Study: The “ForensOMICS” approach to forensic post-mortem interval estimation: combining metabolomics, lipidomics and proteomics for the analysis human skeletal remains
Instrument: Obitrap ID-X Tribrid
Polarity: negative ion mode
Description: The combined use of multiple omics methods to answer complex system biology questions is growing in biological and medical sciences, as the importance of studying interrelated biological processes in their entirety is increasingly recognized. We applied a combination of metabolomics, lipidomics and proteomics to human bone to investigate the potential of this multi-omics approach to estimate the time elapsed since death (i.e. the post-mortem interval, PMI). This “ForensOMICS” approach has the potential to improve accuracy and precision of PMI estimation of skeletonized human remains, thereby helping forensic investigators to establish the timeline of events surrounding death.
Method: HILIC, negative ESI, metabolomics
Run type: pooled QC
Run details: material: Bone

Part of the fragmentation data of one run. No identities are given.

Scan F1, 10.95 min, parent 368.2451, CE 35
74.8922 35
122.0068 43
224.0766 58
253.2057 38
278.0567 38
290.0303 36
296.0969 60
324.0915 100
326.8577 36
361.7265 37

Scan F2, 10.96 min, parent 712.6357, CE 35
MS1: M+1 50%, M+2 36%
122.0069 97
159.9136 60
171.1310 59
209.0459 60
210.2061 63
214.1368 66
223.1721 67
243.0682 65
304.9144 100
633.1913 64

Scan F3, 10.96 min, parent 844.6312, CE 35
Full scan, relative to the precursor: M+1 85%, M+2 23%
121.9541 76
144.8966 70
154.8976 79
201.9633 79
271.1013 97
313.2048 88
341.3769 81
373.0167 97
627.5168 100
772.5004 89

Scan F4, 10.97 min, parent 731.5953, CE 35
121.9516 11
246.9667 10
461.3077 100
462.2856 13
463.2902 45
553.3405 49
595.3885 37
669.3986 10
685.4377 50
731.6000 69

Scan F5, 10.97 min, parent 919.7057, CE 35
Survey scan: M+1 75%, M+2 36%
610.5101 4
628.5198 3
741.6042 23
742.6064 100
874.7025 45

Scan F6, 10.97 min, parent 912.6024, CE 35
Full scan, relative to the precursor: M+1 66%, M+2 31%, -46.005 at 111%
138.0195 5
216.1722 4
315.3493 5
320.8170 6
499.2388 4
623.6204 5
757.3487 5
759.5223 11
776.5460 28
866.5966 100

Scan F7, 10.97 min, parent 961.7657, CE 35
97.9425 54
115.9445 67
121.1446 69
122.1064 76
309.8976 84
328.0099 88
520.8307 100

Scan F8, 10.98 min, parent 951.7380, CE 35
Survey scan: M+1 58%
98.0895 52
121.0006 47
133.8281 56
160.1549 57
160.1749 71
213.8781 72
262.0272 80
369.8764 89
400.2778 94
744.0418 100

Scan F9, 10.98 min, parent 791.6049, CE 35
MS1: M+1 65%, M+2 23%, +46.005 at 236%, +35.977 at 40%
160.8687 4
180.2204 5
305.1355 4
417.8381 5
481.5862 5
627.5183 34
655.5494 100
699.5573 15
745.3943 6
745.5995 90

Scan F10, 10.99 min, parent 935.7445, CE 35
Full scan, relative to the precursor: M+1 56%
115.1132 29
122.9772 36
130.0330 31
140.1295 37
231.9810 43
258.0593 53
485.9359 49
731.5187 49
843.5605 100

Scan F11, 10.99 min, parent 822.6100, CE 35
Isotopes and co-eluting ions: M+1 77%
99.0048 59
106.0727 49
125.9098 62
130.9125 61
187.2181 70
453.2827 94
510.6917 83
818.5443 100

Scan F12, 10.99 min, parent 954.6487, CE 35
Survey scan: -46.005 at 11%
172.9095 3
188.7749 3
404.2470 3
495.5440 3
687.4854 5
777.5422 39
819.5806 23
849.5678 3
891.6225 4
909.6458 100

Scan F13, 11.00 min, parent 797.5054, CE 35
134.9087 6
166.0883 8
170.0198 7
200.9003 8
283.1607 10
292.0790 9
388.4122 8
619.4038 100
751.5002 62
795.0261 9

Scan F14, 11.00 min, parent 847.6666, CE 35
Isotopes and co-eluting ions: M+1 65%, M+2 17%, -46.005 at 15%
95.1233 5
180.9126 11
192.8187 10
193.8918 9
367.0852 13
486.3943 12
523.9788 15
627.5187 50
669.5650 100
801.6609 87

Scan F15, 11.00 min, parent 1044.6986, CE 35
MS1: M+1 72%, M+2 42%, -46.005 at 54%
132.8588 13
159.1537 12
161.9586 12
308.1798 15
324.0591 16
332.1901 17
425.9069 16
776.5488 54
866.5938 100
908.6433 100

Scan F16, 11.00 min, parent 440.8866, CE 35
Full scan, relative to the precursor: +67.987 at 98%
110.8989 9
146.9602 31
174.9550 100
279.9600 9
304.9124 90
307.2548 12
374.3404 9
422.9670 9
423.7311 10

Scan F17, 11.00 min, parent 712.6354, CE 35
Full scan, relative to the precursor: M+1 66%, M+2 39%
114.9929 66
122.0228 62
128.0896 63
304.9143 100
425.7449 73
592.9802 58
600.5342 59
616.7922 56
660.5214 73
677.1278 64

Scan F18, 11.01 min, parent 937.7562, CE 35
220.0422 3
311.3469 3
713.5658 3
743.4940 7
747.6318 3
759.5234 14
801.5724 6
875.5903 6
891.6198 100
936.1442 3

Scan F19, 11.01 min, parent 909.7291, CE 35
126.0874 59
135.8849 60
272.0294 90
336.0553 77
495.9916 91
683.5274 100
838.2718 99

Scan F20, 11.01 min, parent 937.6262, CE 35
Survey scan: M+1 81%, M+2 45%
138.1010 6
297.9112 6
311.3141 8
382.3922 7
553.4570 8
586.3926 7
609.4080 8
802.5721 11
876.5877 15
892.6212 100

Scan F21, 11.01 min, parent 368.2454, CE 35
75.0976 28
219.0866 30
224.0765 30
252.0294 26
296.0970 70
324.0915 100

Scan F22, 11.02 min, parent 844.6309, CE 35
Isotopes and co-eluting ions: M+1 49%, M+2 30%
110.0098 62
114.9341 52
121.9529 88
127.1684 57
249.1163 76
576.9768 100

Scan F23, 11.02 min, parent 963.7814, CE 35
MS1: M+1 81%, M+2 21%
122.0189 57
128.0465 54
130.8901 49
134.9364 48
238.7402 64
253.1950 63
647.4516 79
794.5616 95
796.5649 100
947.2666 81

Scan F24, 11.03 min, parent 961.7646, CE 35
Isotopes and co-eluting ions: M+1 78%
113.9099 58
131.0052 69
136.9110 65
482.1080 100
505.7708 85
727.7406 96
735.4239 98

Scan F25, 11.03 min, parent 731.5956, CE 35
122.0078 22
373.9219 19
461.3077 60
462.2879 19
463.2902 54
552.3364 26
553.3401 100
595.3890 57
685.4392 84
731.6003 70

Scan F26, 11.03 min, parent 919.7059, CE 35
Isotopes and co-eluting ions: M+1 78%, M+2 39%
158.9743 2
610.5089 4
628.5232 2
741.6043 19
742.6069 100
874.7025 44

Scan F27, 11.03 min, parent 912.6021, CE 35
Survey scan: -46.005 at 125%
257.2802 5
258.8301 4
261.2461 4
290.8261 4
303.0656 6
334.9032 4
394.3740 4
759.5213 6
776.5464 33
866.5959 100

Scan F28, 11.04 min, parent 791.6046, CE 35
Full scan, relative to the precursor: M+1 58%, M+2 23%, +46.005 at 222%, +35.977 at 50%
228.7705 5
268.9734 5
276.7477 5
296.0474 6
417.4904 5
609.5065 9
627.5177 43
655.5497 100
699.5630 10
745.5995 64

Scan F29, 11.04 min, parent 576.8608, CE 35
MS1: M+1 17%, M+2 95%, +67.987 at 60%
145.9890 15
174.9551 100
296.2133 12
300.8509 14
304.9124 90
310.9700 12
318.2649 13
401.7767 13
451.4913 15
490.0903 13

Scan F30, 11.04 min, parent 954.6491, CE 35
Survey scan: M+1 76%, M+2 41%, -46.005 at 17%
263.1080 2
363.6686 3
776.5468 4
777.5425 34
802.5758 3
819.5803 22
823.4966 3
849.5779 3
891.6292 3
909.6456 100

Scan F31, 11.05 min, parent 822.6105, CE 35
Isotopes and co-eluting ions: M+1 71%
94.9234 33
109.9175 40
120.1575 49
121.9560 44
241.1005 75
459.5146 100
607.7061 72
614.8994 81
623.8206 80
653.3707 74

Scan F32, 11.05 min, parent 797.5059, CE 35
115.8990 7
120.0255 8
122.0457 7
132.1567 9
619.4046 100
619.9146 12
627.5197 17
688.6985 14
751.5015 92

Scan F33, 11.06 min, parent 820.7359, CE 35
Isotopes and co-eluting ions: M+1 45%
89.1241 32
109.9842 40
121.9771 47
202.2178 65
253.2173 59
255.2316 100
271.0729 69
484.3285 65
536.2652 71
638.3683 81

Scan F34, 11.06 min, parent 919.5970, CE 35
609.5068 4
741.6048 100
873.7004 39

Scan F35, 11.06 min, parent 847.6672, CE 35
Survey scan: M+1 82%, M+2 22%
241.0000 10
445.2966 13
557.3051 12
609.7971 12
627.5179 58
669.5644 100
673.9312 13
741.6040 18
800.7246 13
801.6614 78

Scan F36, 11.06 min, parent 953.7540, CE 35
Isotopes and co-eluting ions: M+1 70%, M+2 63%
272.9823 98
303.9317 82
318.2840 97
365.9940 91
409.9801 90
431.1211 84
482.4097 88
583.3144 89
734.8547 89
942.1835 100

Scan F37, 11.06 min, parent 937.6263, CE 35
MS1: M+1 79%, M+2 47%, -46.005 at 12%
122.1026 5
122.1074 4
130.1022 4
152.0403 5
239.2395 5
247.2288 5
374.3329 6
704.6441 6
724.7032 6
892.6213 100

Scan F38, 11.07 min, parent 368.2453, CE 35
94.1322 29
117.8563 29
199.0444 30
224.0765 62
231.8806 29
260.7213 31
275.9627 40
296.0967 71
313.7231 30
324.0913 100

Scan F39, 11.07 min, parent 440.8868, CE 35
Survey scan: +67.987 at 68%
90.9656 10
91.1188 10
92.0731 10
146.9603 31
174.9552 100
287.6964 12
289.8484 11
304.9123 79
374.9122 11

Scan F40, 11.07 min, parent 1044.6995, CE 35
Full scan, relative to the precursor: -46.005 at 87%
147.9401 13
158.8525 12
263.0988 15
432.2235 14
504.9973 14
689.4977 14
774.4019 15
776.5499 53
866.5976 83
908.6425 100

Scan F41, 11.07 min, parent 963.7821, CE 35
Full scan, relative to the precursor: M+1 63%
118.1586 38
241.9714 45
258.8480 44
281.9008 51
393.1447 48
423.0926 54
450.4434 47
648.3587 53
717.5931 48
794.5604 100

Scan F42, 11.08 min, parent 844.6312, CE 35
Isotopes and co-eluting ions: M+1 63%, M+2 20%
174.1626 37
176.2277 35
204.2089 44
208.2076 40
229.2486 37
409.6845 43
567.6779 46
627.5176 100
737.2267 47
759.6158 69

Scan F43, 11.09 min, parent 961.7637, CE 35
122.0524 61
151.8580 63
197.7697 74
251.1250 70
472.0187 90
503.8900 100
521.2524 85
579.5232 85
631.4764 80
836.1130 83

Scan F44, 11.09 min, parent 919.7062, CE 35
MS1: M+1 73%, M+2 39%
158.9742 2
610.5098 3
628.5206 3
741.6029 18
742.6058 100
874.7018 45

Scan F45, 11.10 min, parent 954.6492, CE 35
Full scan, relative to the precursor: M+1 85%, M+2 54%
101.0745 2
215.0583 2
687.4845 6
776.5466 6
777.5425 49
802.5599 3
819.5806 23
882.9328 3
891.6257 5
909.6465 100

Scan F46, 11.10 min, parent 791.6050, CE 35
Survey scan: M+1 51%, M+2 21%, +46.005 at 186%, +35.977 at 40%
256.8551 10
364.8290 12
510.7025 11
569.9810 11
627.5186 20
628.5215 35
655.5507 19
656.5518 100
700.5500 11
746.6013 66

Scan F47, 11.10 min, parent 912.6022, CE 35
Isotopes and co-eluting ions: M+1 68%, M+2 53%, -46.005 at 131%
122.0848 3
175.8030 5
187.9213 6
294.7375 5
299.1187 5
324.3984 6
379.2096 6
695.8719 7
776.5481 25
866.5966 100

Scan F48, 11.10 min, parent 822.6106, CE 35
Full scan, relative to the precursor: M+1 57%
150.1682 58
181.0791 66
247.7748 69
366.0052 65
378.7150 80
448.8517 73
502.8668 100
557.1646 74
604.5898 74
728.8804 77

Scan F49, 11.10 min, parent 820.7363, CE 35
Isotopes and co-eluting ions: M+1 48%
269.0207 63
340.3362 65
372.0214 64
514.3161 70
526.3754 65
536.2906 76
634.3680 69
642.5358 100
759.4801 65
812.4374 82

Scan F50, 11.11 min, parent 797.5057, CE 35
158.1538 11
340.9279 10
367.8248 11
377.1685 10
543.5911 11
566.1573 11
619.4040 100
627.5175 13
751.5014 71
759.6188 13

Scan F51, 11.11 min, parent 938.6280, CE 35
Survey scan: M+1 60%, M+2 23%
109.0801 3
122.0449 4
141.1590 4
160.0664 5
168.1698 4
212.0845 5
336.7148 5
760.5264 7
802.5710 7
892.6217 100

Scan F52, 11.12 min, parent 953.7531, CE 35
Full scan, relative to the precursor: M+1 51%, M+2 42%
121.9882 90
121.9944 68
142.1001 74
210.8935 79
278.2371 77
325.0568 100
371.7053 80
509.4633 97
565.6511 100
581.0897 93

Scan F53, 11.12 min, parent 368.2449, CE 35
62.0417 27
173.7865 24
181.1625 28
224.0760 45
277.1887 25
296.0971 43
309.0773 24
324.0916 100

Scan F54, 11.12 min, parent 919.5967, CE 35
158.9749 2
609.5070 4
741.6043 100
873.7000 41

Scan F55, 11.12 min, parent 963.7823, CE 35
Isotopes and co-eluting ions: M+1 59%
102.8791 48
106.0964 45
111.0642 41
126.8680 48
166.1878 64
204.0699 78
356.8965 66
365.0070 88
509.4834 85
794.5527 100

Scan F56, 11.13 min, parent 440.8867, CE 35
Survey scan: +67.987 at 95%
83.9281 10
98.9094 10
118.9826 10
146.9601 28
174.9550 100
180.1380 11
181.8754 11
304.9123 70
435.1518 15

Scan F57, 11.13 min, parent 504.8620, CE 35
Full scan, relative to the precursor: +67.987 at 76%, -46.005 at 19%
112.9346 18
126.0374 21
164.9263 100
174.9550 92
217.0153 20
232.9135 41
237.9056 19
242.9416 34
466.8525 18
487.5952 19

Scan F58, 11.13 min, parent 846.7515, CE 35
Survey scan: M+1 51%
114.1523 16
130.0244 19
146.8969 25
177.9038 22
235.8256 24
253.0071 23
279.2312 100
408.6910 25
410.3835 26
629.5195 27

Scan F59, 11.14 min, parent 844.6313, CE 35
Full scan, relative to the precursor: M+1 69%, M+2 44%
139.0490 33
237.0030 40
306.1099 43
348.4132 42
502.8904 44
627.3999 60
627.5193 100
759.6141 83
782.2888 42
837.9876 40

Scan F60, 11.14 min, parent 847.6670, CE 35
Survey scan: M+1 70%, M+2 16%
122.0573 8
125.8661 10
127.8516 9
279.2306 16
441.7629 16
627.5173 43
669.5659 100
741.6038 19
801.6606 67

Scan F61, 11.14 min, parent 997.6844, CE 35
122.0917 10
375.2115 16
379.3922 12
445.3430 12
449.1306 12
566.9230 13
593.3054 14
820.5835 100
892.6274 20

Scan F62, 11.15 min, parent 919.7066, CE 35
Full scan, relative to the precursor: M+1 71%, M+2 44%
609.5070 2
610.5106 2
741.6038 23
742.6060 100
874.7020 41

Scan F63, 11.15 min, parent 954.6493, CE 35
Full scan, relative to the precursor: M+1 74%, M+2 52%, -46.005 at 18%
341.0577 3
424.4028 4
687.4857 7
690.5015 4
776.5476 6
777.5425 35
819.5809 23
891.6339 4
909.6458 100
923.9005 3

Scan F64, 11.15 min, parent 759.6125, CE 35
112.9849 25
122.0755 11
123.0633 11
144.8468 11
148.9670 11
166.8881 11
360.9631 15
470.2258 16
627.5181 100
759.6133 22

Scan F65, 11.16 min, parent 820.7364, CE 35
115.9732 58
122.0094 52
204.1635 92
263.8698 72
289.9707 78
392.2804 84
479.2113 88
683.7500 100
747.9495 100
774.9445 96

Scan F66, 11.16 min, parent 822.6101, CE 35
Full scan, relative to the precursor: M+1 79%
122.0345 65
131.9275 64
171.0603 79
172.9604 98
314.3383 93
409.1548 90
463.1045 100
687.0930 100

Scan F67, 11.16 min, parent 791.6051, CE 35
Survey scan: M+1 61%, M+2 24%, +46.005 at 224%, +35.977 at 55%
215.7481 5
254.0044 6
378.6580 5
491.7034 6
627.5181 37
655.5491 100
684.8457 6
699.5536 10
742.2259 6
745.5994 92

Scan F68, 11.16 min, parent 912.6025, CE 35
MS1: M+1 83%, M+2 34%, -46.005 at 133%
108.0330 3
147.9054 4
150.1730 3
177.9560 3
190.8008 4
211.2456 4
291.9620 4
351.7290 4
776.5464 17
866.5961 100

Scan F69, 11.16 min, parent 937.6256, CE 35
122.0916 4
152.1675 4
166.9603 5
310.1968 4
354.0360 5
483.7269 5
541.3351 6
543.8922 5
760.5197 9
892.6221 100

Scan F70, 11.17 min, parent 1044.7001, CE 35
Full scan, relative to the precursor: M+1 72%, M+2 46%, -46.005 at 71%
306.7055 15
313.6704 13
321.3419 17
498.2991 15
750.9041 15
775.4008 16
777.5529 27
825.3398 15
867.5993 100
909.6462 87

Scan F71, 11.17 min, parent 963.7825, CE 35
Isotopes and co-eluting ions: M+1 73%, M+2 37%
122.0585 74
170.1362 63
262.7480 77
415.4540 91
446.7853 71
479.9503 80
674.9833 75
794.5560 88
796.5636 100
917.1063 87

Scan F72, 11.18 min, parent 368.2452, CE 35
224.0760 42
296.0967 49
324.0912 100
334.2352 21

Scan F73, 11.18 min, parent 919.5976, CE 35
609.5063 3
627.5183 2
741.6046 100
873.7005 37

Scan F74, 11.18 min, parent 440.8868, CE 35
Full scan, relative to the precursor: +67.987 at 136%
69.0625 8
146.9605 19
174.9551 100
300.7279 9
304.9127 70
336.1430 9
341.7612 10
380.0750 10

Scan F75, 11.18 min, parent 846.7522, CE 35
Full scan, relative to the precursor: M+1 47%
106.8594 31
121.9917 60
127.1685 43
164.0924 46
196.2187 58
279.2317 100
583.0601 64
658.5270 68
684.9588 61

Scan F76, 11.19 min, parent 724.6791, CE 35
84.0380 80
112.9861 91
220.2670 86
227.7917 93
322.7785 90
322.8002 84
330.7739 82
419.1315 91
580.6351 100
678.6813 97

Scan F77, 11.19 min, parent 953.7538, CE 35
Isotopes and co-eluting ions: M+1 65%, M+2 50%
229.8367 83
306.2080 82
333.3645 82
342.8142 76
360.7608 90
556.5704 89
559.3459 83
710.6470 87
942.2008 85
943.5092 100

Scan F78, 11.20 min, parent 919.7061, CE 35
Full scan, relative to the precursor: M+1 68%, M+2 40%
610.5093 3
628.5211 2
741.6042 16
742.6064 100
874.7021 40

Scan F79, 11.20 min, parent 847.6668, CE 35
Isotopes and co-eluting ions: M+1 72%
184.0544 10
198.2519 10
276.0555 11
318.0151 11
318.9984 10
335.6753 10
627.5173 45
669.5650 100
741.6044 13
801.6602 61

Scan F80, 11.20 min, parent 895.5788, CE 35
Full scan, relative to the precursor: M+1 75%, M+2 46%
191.8311 8
221.0883 9
230.9205 8
304.9887 10
314.6583 10
332.2318 9
333.1107 8
497.5022 10
759.5184 16
849.5737 100

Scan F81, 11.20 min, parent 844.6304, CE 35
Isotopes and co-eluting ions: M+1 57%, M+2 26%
92.8605 26
102.0265 26
109.0445 27
127.0725 37
128.8758 36
151.8552 42
321.2787 52
464.2025 52
551.9069 50
627.5180 100

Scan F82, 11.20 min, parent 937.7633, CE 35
187.9893 3
221.2272 3
634.5013 3
669.5175 3
693.7274 3
759.5258 9
801.5727 7
875.5920 6
884.8676 3
891.6199 100

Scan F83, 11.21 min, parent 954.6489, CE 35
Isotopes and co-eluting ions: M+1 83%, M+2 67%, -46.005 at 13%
687.4836 7
759.5220 5
761.5042 3
776.5527 4
777.5436 49
789.8151 3
802.5724 7
819.5812 22
891.6246 4
909.6460 100

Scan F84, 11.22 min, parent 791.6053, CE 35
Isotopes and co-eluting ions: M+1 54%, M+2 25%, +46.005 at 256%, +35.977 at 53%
122.0424 5
185.8354 5
320.2866 5
450.3424 6
500.4645 6
505.3065 7
627.5175 33
655.5494 100
745.3970 6
745.5995 78

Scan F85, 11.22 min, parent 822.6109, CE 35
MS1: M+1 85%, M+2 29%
201.8582 12
212.7681 13
276.9260 12
295.3465 12
299.8958 13
456.1101 14
478.6929 14
590.9722 14
655.9518 13
777.5346 100

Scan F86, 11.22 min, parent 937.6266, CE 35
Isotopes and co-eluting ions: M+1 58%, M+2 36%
108.0766 4
115.9847 3
124.9494 3
124.9688 4
148.8268 4
242.8392 5
300.9237 5
337.0688 7
760.5241 15
892.6221 100

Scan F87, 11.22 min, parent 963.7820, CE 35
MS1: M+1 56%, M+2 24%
168.0768 68
260.7517 64
269.7308 71
277.0088 81
361.2692 67
425.3951 75
496.4663 86
828.5939 92
897.8425 100
948.7627 94

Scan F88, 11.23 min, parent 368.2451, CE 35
66.0070 25
89.0099 29
102.0378 29
141.8868 26
199.0447 28
224.0759 58
308.7968 26
324.0913 100

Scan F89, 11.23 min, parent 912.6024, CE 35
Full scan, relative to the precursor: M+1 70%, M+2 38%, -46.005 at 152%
239.7672 5
372.4076 5
410.1057 6
509.8581 6
542.5920 5
745.5043 6
759.5215 9
776.5487 27
794.5581 7
866.5970 100

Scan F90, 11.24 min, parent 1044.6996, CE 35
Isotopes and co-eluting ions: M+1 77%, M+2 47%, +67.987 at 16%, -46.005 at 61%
188.1039 16
237.1355 15
237.2758 15
240.7377 17
566.5461 15
672.6003 17
747.3680 16
776.5479 57
866.5968 100
908.6420 97

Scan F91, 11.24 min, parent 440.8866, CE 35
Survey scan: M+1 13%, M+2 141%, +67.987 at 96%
66.9053 10
122.0348 11
146.9604 34
174.9552 100
190.0298 11
214.0455 12
214.7934 11
304.9127 70
348.7793 10
399.9497 10

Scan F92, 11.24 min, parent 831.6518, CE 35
112.9849 100
122.0358 15
150.8310 16
251.0424 21
281.1069 19
369.4339 19
594.2208 23
676.5009 22
699.5604 52
741.6075 35

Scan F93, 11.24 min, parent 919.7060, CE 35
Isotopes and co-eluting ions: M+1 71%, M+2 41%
158.9746 2
609.5069 3
610.5092 4
741.6046 21
742.6069 100
874.7026 45

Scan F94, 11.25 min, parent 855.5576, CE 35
102.0518 48
129.9551 68
134.1560 72
231.9257 81
234.0749 96
435.8069 91
465.7348 100
643.4243 96
757.7094 92

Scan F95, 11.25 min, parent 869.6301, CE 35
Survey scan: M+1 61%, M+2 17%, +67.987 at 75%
110.9751 100
122.1308 44
133.9571 31
135.8870 32
165.1606 40
450.2521 65
556.1422 48
700.5019 51
752.1390 47
818.6210 48

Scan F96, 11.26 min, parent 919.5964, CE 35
100.9330 2
609.5071 4
627.5179 2
741.6046 100
873.7002 34

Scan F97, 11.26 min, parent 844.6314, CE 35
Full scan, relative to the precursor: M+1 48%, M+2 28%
157.8875 39
189.1015 33
208.8193 35
257.7167 37
295.9828 35
416.0287 39
585.5469 41
627.5194 100
759.6136 62
834.3090 46

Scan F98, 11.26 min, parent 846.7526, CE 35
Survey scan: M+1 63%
122.0376 41
281.2468 100
456.3351 32
484.5533 32
509.6955 31
526.6399 29
542.0361 30
552.7404 33
581.2849 44
650.4517 30

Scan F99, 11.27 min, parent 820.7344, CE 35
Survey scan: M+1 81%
126.9636 53
151.0186 53
212.7814 64
215.2023 69
240.8932 63
255.2318 100
449.8334 74
485.1669 75
513.0789 69
737.7830 71

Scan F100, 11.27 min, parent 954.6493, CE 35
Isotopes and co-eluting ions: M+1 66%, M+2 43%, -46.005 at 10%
492.1256 3
677.1864 3
687.4837 4
759.5231 6
776.5507 3
777.5424 41
802.5720 4
819.5818 20
891.6281 5
909.6459 100
